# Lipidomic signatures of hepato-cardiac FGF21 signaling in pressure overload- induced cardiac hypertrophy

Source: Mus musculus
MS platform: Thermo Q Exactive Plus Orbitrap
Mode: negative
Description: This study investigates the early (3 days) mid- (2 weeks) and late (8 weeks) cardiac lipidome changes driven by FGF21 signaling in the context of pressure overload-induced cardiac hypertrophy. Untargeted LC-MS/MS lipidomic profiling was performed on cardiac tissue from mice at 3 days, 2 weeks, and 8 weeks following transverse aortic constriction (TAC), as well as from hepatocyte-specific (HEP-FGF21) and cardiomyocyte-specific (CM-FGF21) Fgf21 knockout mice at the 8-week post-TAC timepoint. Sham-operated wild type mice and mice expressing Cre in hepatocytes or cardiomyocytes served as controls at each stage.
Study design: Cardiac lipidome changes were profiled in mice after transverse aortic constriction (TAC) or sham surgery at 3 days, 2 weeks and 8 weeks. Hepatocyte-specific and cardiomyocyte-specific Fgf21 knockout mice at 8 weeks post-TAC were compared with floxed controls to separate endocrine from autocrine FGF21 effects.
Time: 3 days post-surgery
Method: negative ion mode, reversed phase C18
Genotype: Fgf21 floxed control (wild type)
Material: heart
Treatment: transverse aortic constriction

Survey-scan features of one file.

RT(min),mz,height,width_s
6.54,203.9401,6.2e4,8
6.55,238.9944,9.6e4,5
6.55,815.5650,9.6e4,10
6.55,335.0142,9.5e4,10
6.55,569.0242,9.3e4,23
6.55,212.9970,9.0e4,7
6.55,665.0442,7.7e4,22
6.55,477.0183,7.6e4,25
6.55,320.9982,7.4e4,26
6.55,581.0239,7.1e4,11
6.55,274.9959,6.6e4,17
6.55,617.0256,6.2e4,22
6.55,178.9947,5.9e4,21
6.56,337.0297,1.4e5,13
6.56,832.5409,1.2e5,8
6.56,561.0368,1.1e5,7
6.56,527.0349,8.0e4,23
6.56,377.0049,7.5e4,7
6.56,651.0280,7.2e4,10
6.56,459.0278,7.1e4,14
6.56,230.9879,6.9e4,6
6.56,517.0311,6.6e4,25
6.56,535.0217,6.5e4,25
6.56,725.0441,6.4e4,17
6.56,765.0379,6.2e4,4
6.56,255.0062,6.2e4,22
6.56,180.9906,5.9e4,21
6.57,397.0310,9.2e4,20
6.57,565.0488,9.1e4,17
6.57,267.0063,8.4e4,23
6.57,397.0110,8.2e4,7
6.57,465.0544,8.0e4,9
6.57,391.0024,7.7e4,24
6.57,395.0152,7.2e4,20
6.57,332.9984,6.6e4,20
6.57,381.0361,6.4e4,4
6.57,661.0315,6.4e4,19
6.57,555.0290,6.4e4,8
6.58,822.5670,1.2e5,7
6.58,533.0424,1.1e5,23
6.58,353.0247,9.5e4,25
6.58,369.0361,9.4e4,19
6.58,356.9996,8.8e4,22
6.58,551.0337,8.7e4,19
6.58,240.9903,7.0e4,17
6.58,463.0026,6.7e4,6
6.58,603.0474,6.6e4,22
6.58,375.0092,6.4e4,9
6.58,619.0214,6.1e4,11
6.59,173.9250,1.8e5,13
6.59,814.5611,1.4e5,17
6.59,319.0025,1.1e5,110
6.59,720.4980,8.2e4,7
6.59,158.8918,7.0e4,6
6.59,778.5393,6.8e4,9
6.59,547.0582,6.6e4,11
6.59,164.9956,6.5e4,28
6.60,373.0109,1.5e5,20
6.60,305.0231,8.8e4,21
6.60,385.0113,8.5e4,22
6.60,343.8532,8.0e4,11
6.60,613.0310,6.6e4,17
6.60,307.0023,6.4e4,18
6.60,199.0014,6.3e4,18
6.60,174.9978,6.3e4,18
6.60,247.0197,6.3e4,17
6.61,212.9972,1.1e5,6
6.61,245.0039,9.3e4,4
6.61,377.0249,8.9e4,8
6.61,399.0270,8.8e4,12
6.61,289.0118,8.6e4,22
6.61,812.5245,8.6e4,11
6.61,411.0103,8.1e4,10
6.61,587.0146,6.5e4,6
6.61,236.9789,6.3e4,10
6.61,495.0088,6.2e4,17
6.61,269.0040,6.1e4,18
6.61,789.5277,6.0e4,9
6.62,340.8599,2.0e5,9
6.62,817.5589,1.5e5,5
6.62,816.5566,1.5e5,8
6.62,209.0035,1.3e5,29
6.62,208.9836,8.7e4,6
6.62,178.9766,7.9e4,20
6.62,866.5477,7.6e4,10
6.62,204.9885,7.4e4,21
6.62,365.0055,7.1e4,10
6.62,493.0495,6.9e4,14
6.62,351.0454,6.5e4,6
6.62,657.0562,6.3e4,11
6.62,447.0085,6.0e4,9
6.62,679.0591,6.0e4,22
6.63,990.5541,1.3e5,12
6.63,187.9771,1.1e5,16
6.63,433.0118,1.0e5,17
6.63,293.1762,9.9e4,27
6.63,413.0060,8.9e4,12
6.63,389.0063,8.4e4,22
6.63,509.0242,8.3e4,25
6.63,205.0084,8.2e4,27
6.63,198.9408,7.3e4,19
6.63,223.0193,7.2e4,22
6.63,185.0020,6.6e4,13
6.63,359.0143,6.6e4,4
6.63,173.0019,6.2e4,20
6.65,1024.5082,1.4e5,12
6.65,405.0174,1.3e5,25
6.65,190.9927,8.6e4,19
6.65,301.0118,7.9e4,25
6.65,449.0236,7.8e4,25
6.65,707.0534,6.1e4,9
6.66,339.0086,1.2e5,15
6.66,417.0174,8.8e4,17
6.66,445.0120,8.5e4,11
6.66,206.9877,8.1e4,25
6.66,427.0211,7.4e4,17
6.66,435.0274,7.2e4,17
6.66,249.0155,7.1e4,24
6.66,190.8873,7.0e4,16
6.66,255.0260,6.7e4,17
6.66,236.9952,6.6e4,15
6.66,511.0031,6.4e4,6
6.66,513.0359,6.1e4,15
6.66,449.0066,6.0e4,7
6.67,1025.5071,2.6e5,11
6.67,342.8555,1.9e5,16
6.67,226.9943,1.5e5,24
6.67,816.5500,1.4e5,10
6.67,437.0234,1.3e5,19
6.67,152.9956,1.2e5,28
6.67,874.5611,1.1e5,22
6.67,481.0300,9.8e4,8
6.67,248.9990,9.6e4,25
6.67,229.0089,9.0e4,21
6.67,429.0370,8.4e4,17
6.67,303.0074,8.4e4,10
6.67,418.9970,7.8e4,8
6.67,345.0184,7.7e4,10
6.67,429.0176,6.8e4,17
6.67,607.0226,6.3e4,22
6.67,499.0038,6.1e4,14
6.68,200.1184,1.3e5,27
6.68,341.8578,1.3e5,13
6.68,202.9928,1.0e5,16
6.68,192.9884,1.0e5,24
6.68,944.5638,9.7e4,9
6.68,176.9969,8.7e4,17
6.68,222.8839,8.3e4,9
6.68,559.0216,7.3e4,26
6.68,380.9999,7.1e4,18
6.68,579.0646,6.6e4,19
6.68,475.0219,6.3e4,17
6.68,567.0283,6.1e4,16
6.68,305.0032,6.1e4,12
6.69,257.0051,1.0e5,114
6.69,791.5287,9.5e4,6
6.69,194.9233,6.7e4,16
6.69,657.0379,6.0e4,7
6.70,447.0277,1.1e5,69
6.70,186.9977,1.0e5,21
6.70,230.9881,9.2e4,8
6.70,401.0424,7.4e4,18
6.70,266.9899,7.4e4,13
6.70,483.0455,7.4e4,24
6.70,625.0497,7.4e4,16
6.70,515.0518,7.3e4,20
6.70,607.0593,6.7e4,12
6.71,212.9101,1.3e5,9
6.71,212.9972,1.2e5,10
6.71,194.9876,7.5e4,24
6.71,557.0256,6.7e4,6
6.71,623.0345,6.3e4,20
6.71,639.0290,6.2e4,6
6.72,195.0065,7.8e4,21
6.72,643.0406,7.3e4,21
6.72,601.0306,6.7e4,24
6.72,244.9851,6.7e4,15
6.73,455.0144,1.0e5,21
6.73,583.0399,9.2e4,24
6.73,363.0289,6.1e4,7
6.73,507.0282,6.0e4,7
6.74,215.0130,7.9e4,14
6.74,609.0381,7.4e4,22
6.74,565.0314,6.2e4,5
6.74,679.0223,6.0e4,15
6.75,579.0277,8.5e4,27
6.75,297.1627,7.8e4,28
6.75,870.4393,7.8e4,8
6.75,639.0659,6.2e4,19
6.76,856.5116,1.1e5,9
6.76,220.8867,1.0e5,9
6.76,287.0125,8.1e4,22
6.76,353.0048,7.9e4,19
6.76,379.0206,7.5e4,13
6.76,395.0353,6.7e4,12
6.76,313.0121,6.3e4,12
6.76,655.0239,5.9e4,11
6.77,245.0041,9.4e4,29
6.77,264.9908,7.5e4,36
6.79,759.5190,1.6e5,14
